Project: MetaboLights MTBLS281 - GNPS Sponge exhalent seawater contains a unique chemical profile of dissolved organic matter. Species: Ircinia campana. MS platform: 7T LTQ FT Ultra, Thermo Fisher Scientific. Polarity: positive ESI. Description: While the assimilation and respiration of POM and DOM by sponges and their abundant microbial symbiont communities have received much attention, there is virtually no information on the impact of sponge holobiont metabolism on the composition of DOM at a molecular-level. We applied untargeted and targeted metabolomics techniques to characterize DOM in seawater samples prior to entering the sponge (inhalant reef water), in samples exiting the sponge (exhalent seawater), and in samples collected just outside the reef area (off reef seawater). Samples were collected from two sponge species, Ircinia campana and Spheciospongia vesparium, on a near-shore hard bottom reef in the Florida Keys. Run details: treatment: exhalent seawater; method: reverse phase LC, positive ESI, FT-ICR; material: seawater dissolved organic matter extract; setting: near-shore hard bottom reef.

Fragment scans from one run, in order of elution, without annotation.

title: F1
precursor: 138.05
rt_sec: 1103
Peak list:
55.993 : 5
95.994 : 100
96.857 : 28
110.043 : 41
111.033 : 15
120.118 : 21
121.017 : 17
123.034 : 6
//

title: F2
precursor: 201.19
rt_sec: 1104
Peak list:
109.023 : 4
145.147 : 9
159.075 : 26
165.092 : 17
172.124 : 4
173.043 : 79
183.092 : 100
186.162 : 4
//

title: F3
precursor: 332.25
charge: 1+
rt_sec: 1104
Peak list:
278.190 : 6
296.246 : 100
314.080 : 75
//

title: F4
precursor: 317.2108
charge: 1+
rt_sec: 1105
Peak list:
149.068 : 10
160.978 : 4
175.033 : 12
189.047 : 5
197.176 : 4
211.138 : 4
215.123 : 7
233.273 : 3
243.255 : 7
253.194 : 16
261.045 : 9
271.139 : 100
281.071 : 4
299.146 : 28
//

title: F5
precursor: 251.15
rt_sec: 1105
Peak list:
173.085 : 5
175.154 : 5
180.970 : 4
187.078 : 6
189.137 : 4
191.038 : 9
192.995 : 4
199.152 : 5
201.137 : 53
202.038 : 5
205.007 : 8
209.116 : 7
215.190 : 8
233.101 : 100
//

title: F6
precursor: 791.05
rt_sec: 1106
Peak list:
278.301 : 22
319.158 : 19
381.061 : 30
523.319 : 17
644.681 : 28
654.163 : 18
692.712 : 35
698.315 : 17
712.673 : 18
727.185 : 18
728.952 : 18
747.313 : 39
772.410 : 100
773.355 : 66
//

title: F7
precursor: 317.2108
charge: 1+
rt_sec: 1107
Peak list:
149.099 : 4
150.136 : 5
175.111 : 6
176.083 : 10
190.118 : 5
212.217 : 5
216.121 : 4
244.177 : 7
254.184 : 11
271.259 : 6
272.118 : 100
290.175 : 4
300.183 : 38
301.198 : 4
//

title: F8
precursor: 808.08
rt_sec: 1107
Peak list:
319.326 : 55
322.997 : 19
417.489 : 16
483.092 : 25
510.286 : 20
523.639 : 16
611.003 : 100
695.398 : 20
745.394 : 28
764.487 : 27
772.177 : 24
773.132 : 22
789.374 : 92
790.548 : 90
//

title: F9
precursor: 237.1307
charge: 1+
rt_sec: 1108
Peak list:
149.040 : 3
165.000 : 8
176.995 : 100
185.033 : 4
186.099 : 13
191.047 : 38
219.061 : 70
//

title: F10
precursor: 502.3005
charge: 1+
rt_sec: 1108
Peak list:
305.229 : 13
323.169 : 22
374.050 : 18
386.196 : 9
439.129 : 19
445.400 : 7
456.199 : 13
456.990 : 25
458.288 : 17
459.158 : 9
466.262 : 27
467.237 : 75
484.277 : 100
485.062 : 32
//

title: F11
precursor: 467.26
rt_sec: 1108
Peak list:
171.065 : 6
213.178 : 21
225.179 : 7
237.227 : 7
279.299 : 10
305.153 : 28
321.143 : 9
339.276 : 11
413.340 : 6
421.242 : 13
431.154 : 29
448.166 : 15
449.178 : 100
449.946 : 11
//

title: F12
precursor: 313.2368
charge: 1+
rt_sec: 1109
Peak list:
198.956 : 10
213.203 : 4
231.063 : 5
249.112 : 10
253.095 : 8
267.093 : 79
268.164 : 5
269.127 : 3
271.203 : 6
277.158 : 23
280.952 : 6
285.217 : 7
295.170 : 100
//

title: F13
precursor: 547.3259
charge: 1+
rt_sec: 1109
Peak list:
215.087 : 52
233.087 : 58
243.132 : 23
251.125 : 57
261.135 : 37
269.177 : 45
419.074 : 17
483.398 : 16
493.300 : 17
501.077 : 23
503.329 : 16
511.163 : 59
529.162 : 100
530.048 : 14
//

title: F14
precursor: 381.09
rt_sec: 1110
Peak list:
175.037 : 3
203.182 : 4
223.041 : 4
252.972 : 16
309.083 : 4
317.232 : 5
321.082 : 9
335.173 : 15
336.286 : 4
337.272 : 6
345.144 : 7
353.128 : 3
362.324 : 15
363.062 : 100
//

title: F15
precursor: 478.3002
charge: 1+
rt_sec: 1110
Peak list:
215.033 : 22
273.107 : 45
401.297 : 4
415.168 : 100
415.686 : 4
432.269 : 7
433.182 : 27
443.182 : 5
459.267 : 17
460.108 : 27
461.182 : 12
//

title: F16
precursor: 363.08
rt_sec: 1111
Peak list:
133.094 : 7
175.134 : 7
177.112 : 6
189.002 : 23
217.051 : 23
218.094 : 50
235.143 : 38
236.177 : 12
291.186 : 6
303.110 : 6
316.977 : 15
327.091 : 17
344.148 : 24
345.120 : 100
//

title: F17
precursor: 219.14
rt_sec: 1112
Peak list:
121.006 : 22
131.135 : 11
135.006 : 20
145.089 : 12
147.055 : 13
149.102 : 14
157.939 : 9
159.033 : 16
163.041 : 100
173.009 : 51
176.994 : 61
191.058 : 47
201.064 : 64
203.092 : 23
//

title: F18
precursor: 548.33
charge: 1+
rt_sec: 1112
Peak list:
197.086 : 33
215.048 : 100
233.161 : 51
243.059 : 67
251.117 : 81
252.213 : 27
260.988 : 76
269.076 : 76
373.171 : 30
511.188 : 35
512.267 : 43
513.184 : 31
530.168 : 100
531.221 : 49
//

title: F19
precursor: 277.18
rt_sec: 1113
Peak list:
171.101 : 10
235.187 : 100
259.107 : 12
//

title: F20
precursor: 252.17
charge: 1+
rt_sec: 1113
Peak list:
180.093 : 6
188.105 : 4
190.197 : 4
202.139 : 13
203.047 : 4
205.991 : 7
207.124 : 4
208.129 : 3
216.139 : 14
233.270 : 4
234.060 : 100
235.008 : 4
237.204 : 4
252.170 : 11
//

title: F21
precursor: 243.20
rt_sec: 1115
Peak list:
169.075 : 5
183.096 : 5
185.011 : 4
189.170 : 40
199.205 : 3
201.215 : 5
207.106 : 100
211.074 : 47
215.197 : 5
225.074 : 91
226.115 : 4
228.763 : 4
//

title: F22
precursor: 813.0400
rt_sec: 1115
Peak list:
521.233 : 23
523.251 : 4
649.110 : 22
685.150 : 100
777.065 : 5
794.514 : 4
//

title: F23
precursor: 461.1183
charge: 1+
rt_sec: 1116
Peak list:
297.106 : 7
315.114 : 23
333.166 : 11
397.106 : 8
399.230 : 7
401.229 : 5
415.123 : 19
416.073 : 8
417.207 : 7
424.204 : 7
425.225 : 26
442.149 : 19
443.003 : 100
443.859 : 5
//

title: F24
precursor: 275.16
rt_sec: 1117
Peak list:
173.173 : 3
189.059 : 4
201.033 : 5
205.113 : 6
215.028 : 13
216.942 : 4
218.977 : 5
229.012 : 11
231.076 : 9
233.139 : 11
239.165 : 7
243.087 : 6
247.110 : 14
257.067 : 100
//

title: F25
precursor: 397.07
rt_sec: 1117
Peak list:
164.052 : 4
219.255 : 3
234.221 : 4
251.085 : 7
252.075 : 7
290.834 : 3
339.021 : 20
351.156 : 11
361.199 : 7
378.156 : 7
379.049 : 100
//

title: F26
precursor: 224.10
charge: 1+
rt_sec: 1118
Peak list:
163.040 : 8
176.974 : 32
177.923 : 100
205.028 : 6
206.050 : 10
//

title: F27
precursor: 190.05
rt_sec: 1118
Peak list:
69.015 : 4
130.057 : 4
133.081 : 9
133.921 : 10
144.003 : 9
146.013 : 7
147.043 : 13
148.070 : 12
148.898 : 100
154.086 : 5
161.040 : 7
162.003 : 17
171.994 : 20
173.013 : 11
//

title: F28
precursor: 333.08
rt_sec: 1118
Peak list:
227.075 : 5
255.160 : 4
269.136 : 7
271.092 : 12
273.149 : 6
275.165 : 6
277.079 : 3
287.144 : 17
288.287 : 4
289.243 : 6
297.100 : 20
305.186 : 6
314.092 : 8
315.147 : 100
//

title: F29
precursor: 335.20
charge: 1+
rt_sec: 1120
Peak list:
203.065 : 57
217.005 : 22
226.127 : 74
231.052 : 53
243.094 : 17
245.103 : 35
259.123 : 32
263.100 : 17
271.150 : 32
277.167 : 22
284.182 : 22
289.147 : 18
299.251 : 23
317.141 : 100
//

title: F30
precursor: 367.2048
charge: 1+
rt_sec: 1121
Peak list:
251.130 : 6
307.255 : 8
321.246 : 11
322.153 : 8
324.130 : 8
325.035 : 6
331.197 : 16
337.219 : 10
348.158 : 13
349.163 : 83
350.257 : 10
351.198 : 5
352.210 : 100
353.215 : 17
//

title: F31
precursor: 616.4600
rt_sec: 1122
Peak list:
232.984 : 14
290.885 : 5
349.050 : 8
407.141 : 7
419.027 : 3
488.076 : 5
493.422 : 4
535.347 : 5
571.009 : 7
572.233 : 5
580.433 : 8
581.248 : 6
598.109 : 27
599.106 : 100
//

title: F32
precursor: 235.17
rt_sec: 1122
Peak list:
135.047 : 7
149.117 : 12
161.109 : 5
163.020 : 6
165.009 : 5
172.988 : 5
175.024 : 24
177.102 : 8
179.076 : 16
189.046 : 15
191.180 : 5
193.238 : 12
207.199 : 8
217.116 : 100
//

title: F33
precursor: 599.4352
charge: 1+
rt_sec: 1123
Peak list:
233.113 : 6
243.192 : 5
349.038 : 6
471.181 : 100
472.346 : 18
483.198 : 8
519.945 : 4
541.183 : 7
552.783 : 5
555.276 : 5
556.274 : 5
563.270 : 19
581.090 : 67
582.148 : 9
//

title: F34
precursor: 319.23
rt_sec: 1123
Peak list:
173.068 : 7
181.155 : 5
183.084 : 7
189.081 : 4
191.140 : 13
197.034 : 8
209.105 : 4
223.084 : 7
241.035 : 9
255.211 : 9
265.097 : 7
273.229 : 8
283.138 : 34
301.145 : 100
//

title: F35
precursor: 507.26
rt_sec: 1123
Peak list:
259.169 : 5
345.248 : 25
420.069 : 5
433.269 : 5
447.962 : 5
453.159 : 5
461.170 : 13
461.896 : 9
463.141 : 11
471.289 : 18
475.095 : 11
488.323 : 12
489.118 : 100
490.093 : 12
//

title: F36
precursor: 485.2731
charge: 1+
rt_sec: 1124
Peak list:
323.152 : 8
341.305 : 6
357.075 : 12
392.689 : 5
421.034 : 7
423.289 : 7
425.275 : 5
439.167 : 13
440.104 : 8
441.239 : 14
449.304 : 15
466.233 : 8
467.185 : 100
468.240 : 5
//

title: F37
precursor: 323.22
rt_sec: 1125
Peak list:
121.028 : 3
133.038 : 18
135.062 : 4
146.981 : 10
171.114 : 4
189.238 : 6
203.130 : 10
213.126 : 46
231.142 : 100
249.261 : 8
263.222 : 4
277.021 : 6
287.044 : 6
305.123 : 56
//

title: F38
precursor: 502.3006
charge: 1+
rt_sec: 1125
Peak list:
231.167 : 5
232.128 : 9
306.257 : 5
324.286 : 29
329.281 : 6
375.356 : 28
387.365 : 8
441.108 : 5
443.270 : 6
467.251 : 17
468.147 : 8
484.564 : 10
485.257 : 100
486.164 : 26
//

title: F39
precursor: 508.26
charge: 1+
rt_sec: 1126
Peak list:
185.019 : 32
259.212 : 16
344.292 : 19
345.137 : 100
346.166 : 45
445.001 : 35
462.328 : 15
463.220 : 21
472.222 : 38
473.127 : 40
489.264 : 29
490.112 : 64
490.716 : 20
491.255 : 38
//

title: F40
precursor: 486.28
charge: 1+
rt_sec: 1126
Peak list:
324.187 : 12
358.225 : 11
359.217 : 17
405.173 : 8
423.085 : 25
432.048 : 8
440.719 : 15
442.233 : 10
443.103 : 10
450.188 : 8
451.241 : 10
467.206 : 38
468.178 : 100
469.193 : 22
//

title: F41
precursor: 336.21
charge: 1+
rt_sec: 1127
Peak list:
203.087 : 53
217.056 : 50
226.218 : 52
227.172 : 54
231.039 : 53
232.060 : 35
245.107 : 47
246.069 : 39
271.117 : 64
272.151 : 66
284.194 : 35
289.128 : 48
290.184 : 38
318.130 : 100
//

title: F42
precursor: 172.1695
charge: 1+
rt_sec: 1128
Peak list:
116.054 : 41
130.075 : 100
153.998 : 4
//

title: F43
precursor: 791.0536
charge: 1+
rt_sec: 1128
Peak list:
399.215 : 24
402.252 : 19
456.981 : 27
539.901 : 20
624.901 : 28
662.890 : 52
718.089 : 22
735.314 : 19
747.224 : 20
755.287 : 22
759.401 : 47
771.986 : 33
772.526 : 54
773.241 : 100
//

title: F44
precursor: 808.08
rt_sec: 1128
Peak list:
319.177 : 17
465.239 : 16
480.347 : 19
483.121 : 21
541.537 : 18
611.023 : 86
644.712 : 21
689.400 : 21
711.279 : 35
745.346 : 41
771.771 : 33
789.589 : 100
790.353 : 31
798.458 : 18
//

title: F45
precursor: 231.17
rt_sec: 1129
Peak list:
131.066 : 5
133.001 : 15
145.014 : 7
147.069 : 9
161.140 : 4
171.093 : 8
172.070 : 8
173.085 : 4
175.027 : 4
185.121 : 8
186.959 : 5
189.052 : 7
203.111 : 15
213.088 : 100
//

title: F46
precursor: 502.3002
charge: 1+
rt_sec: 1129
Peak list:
213.110 : 22
231.171 : 33
305.224 : 15
323.129 : 100
374.280 : 6
375.284 : 3
456.659 : 5
466.255 : 4
467.131 : 21
484.344 : 58
484.920 : 31
//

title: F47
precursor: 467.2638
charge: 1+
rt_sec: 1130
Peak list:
171.097 : 9
213.098 : 21
231.215 : 10
305.256 : 28
339.091 : 11
375.164 : 11
385.101 : 8
413.300 : 10
421.104 : 8
422.152 : 10
423.271 : 11
431.217 : 30
448.367 : 17
449.153 : 100
//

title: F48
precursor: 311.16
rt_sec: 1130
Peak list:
118.941 : 9
131.087 : 6
157.047 : 43
174.904 : 32
183.002 : 4
237.082 : 23
251.282 : 3
255.096 : 29
265.168 : 4
275.164 : 6
282.979 : 3
292.974 : 100
//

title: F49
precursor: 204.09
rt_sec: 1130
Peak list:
125.858 : 60
137.939 : 9
144.089 : 7
162.018 : 6
168.124 : 37
172.074 : 8
176.073 : 8
186.033 : 100
189.228 : 4
//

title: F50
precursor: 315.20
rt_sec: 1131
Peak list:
211.096 : 4
217.107 : 5
227.172 : 4
241.108 : 7
251.217 : 12
255.167 : 4
259.120 : 4
269.181 : 20
273.172 : 4
279.046 : 6
287.214 : 6
297.113 : 100
298.015 : 6
//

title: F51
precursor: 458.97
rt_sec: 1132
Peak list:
396.943 : 37
397.947 : 8
440.367 : 6
440.991 : 100
441.941 : 17
//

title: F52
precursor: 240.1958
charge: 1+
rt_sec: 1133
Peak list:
110.905 : 7
128.047 : 13
130.051 : 100
223.028 : 5
//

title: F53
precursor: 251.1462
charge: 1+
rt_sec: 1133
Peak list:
175.097 : 5
177.206 : 4
179.153 : 3
187.165 : 4
189.148 : 7
191.050 : 7
193.156 : 9
201.167 : 100
202.118 : 4
205.046 : 10
209.204 : 7
215.147 : 5
223.128 : 8
233.111 : 65
//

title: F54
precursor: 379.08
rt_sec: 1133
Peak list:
124.986 : 8
161.178 : 10
163.160 : 6
201.142 : 8
203.198 : 5
233.017 : 14
234.192 : 5
251.125 : 29
315.028 : 6
333.015 : 12
334.031 : 8
343.139 : 13
360.189 : 30
361.096 : 100
//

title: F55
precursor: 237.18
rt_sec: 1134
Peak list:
108.914 : 5
125.050 : 6
140.987 : 11
147.033 : 6
149.195 : 5
165.165 : 13
176.948 : 20
181.010 : 13
191.139 : 12
195.144 : 11
201.156 : 7
209.122 : 44
219.104 : 100
220.148 : 6
//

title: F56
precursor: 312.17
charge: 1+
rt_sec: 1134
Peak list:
118.941 : 6
119.946 : 4
132.101 : 3
157.024 : 19
158.106 : 33
175.030 : 19
176.016 : 31
237.085 : 9
238.043 : 14
255.051 : 9
255.956 : 19
267.102 : 4
294.072 : 100
295.102 : 4
//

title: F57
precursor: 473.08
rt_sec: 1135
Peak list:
277.006 : 12
297.002 : 8
309.218 : 9
315.201 : 7
327.046 : 11
345.277 : 16
409.167 : 15
410.999 : 7
427.148 : 28
428.238 : 7
436.133 : 7
437.079 : 28
454.232 : 46
455.131 : 100
//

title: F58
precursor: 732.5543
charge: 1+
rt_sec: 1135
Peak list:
340.921 : 23
378.373 : 22
538.227 : 15
547.631 : 17
561.600 : 15
586.286 : 13
669.317 : 14
686.310 : 19
688.335 : 22
690.756 : 12
696.361 : 19
697.169 : 24
713.937 : 100
715.138 : 45
//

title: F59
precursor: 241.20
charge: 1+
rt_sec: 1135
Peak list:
111.054 : 12
112.010 : 8
129.083 : 11
130.139 : 73
131.090 : 98
180.949 : 4
185.104 : 5
187.073 : 4
195.019 : 7
199.017 : 4
205.093 : 11
213.032 : 4
223.069 : 100
224.083 : 5
//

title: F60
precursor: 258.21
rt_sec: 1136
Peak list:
130.075 : 100
199.133 : 7
212.094 : 9
213.032 : 4
216.055 : 3
230.067 : 4
231.172 : 4
240.130 : 69
241.055 : 22
//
